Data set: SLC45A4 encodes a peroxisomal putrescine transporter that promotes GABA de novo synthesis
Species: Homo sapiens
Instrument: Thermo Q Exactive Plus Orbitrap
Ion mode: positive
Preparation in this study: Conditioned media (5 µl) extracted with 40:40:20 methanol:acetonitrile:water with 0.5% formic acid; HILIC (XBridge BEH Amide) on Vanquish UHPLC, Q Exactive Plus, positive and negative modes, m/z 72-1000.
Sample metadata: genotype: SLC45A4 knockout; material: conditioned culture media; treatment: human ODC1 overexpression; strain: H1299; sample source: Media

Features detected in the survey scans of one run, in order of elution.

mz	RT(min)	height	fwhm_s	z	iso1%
178.994	6.01	5.2e4	8	-	-
140.046	6.01	4.9e4	4	-	-
267.181	6.01	4.6e4	3	-	-
141.041	6.01	1.2e5	12	-	-
180.087	6.01	8.4e4	14	-	-
126.067	6.01	4.4e4	5	-	-
118.066	6.02	4.6e4	6	-	-
183.052	6.02	6.5e4	10	-	-
200.034	6.02	5.1e4	6	-	-
75.101	6.02	4.8e4	5	-	-
237.144	6.02	4.7e4	4	-	-
239.127	6.03	1.5e5	5	-	-
253.045	6.03	8.1e4	6	-	-
206.067	6.03	5.4e4	12	-	-
240.152	6.03	5.3e4	6	-	-
244.191	6.03	5.3e4	4	-	-
282.191	6.03	5.2e4	8	-	-
107.071	6.03	4.6e4	4	-	-
584.357	6.03	4.4e4	2	-	-
257.100	6.03	1.9e5	10	-	-
314.181	6.03	1.5e5	16	-	-
197.968	6.03	6.0e4	7	-	-
178.023	6.03	5.7e4	5	-	-
361.042	6.03	5.2e4	3	-	-
228.196	6.03	4.5e4	5	-	-
205.033	6.04	1.1e5	6	-	-
111.017	6.04	1.0e5	6	-	-
116.107	6.04	8.9e4	18	-	-
187.058	6.04	8.3e4	11	-	-
131.071	6.04	6.5e4	244	-	-
249.050	6.04	6.3e4	7	-	-
220.044	6.04	5.9e4	6	-	-
264.061	6.04	5.1e4	3	-	-
284.074	6.04	4.7e4	3	-	-
209.048	6.04	4.4e4	4	-	-
180.049	6.05	9.2e4	2	-	-
158.013	6.05	4.7e4	4	-	-
422.988	6.05	4.6e4	1	-	-
140.057	6.05	4.5e4	4	-	-
254.005	6.05	6.0e4	4	-	-
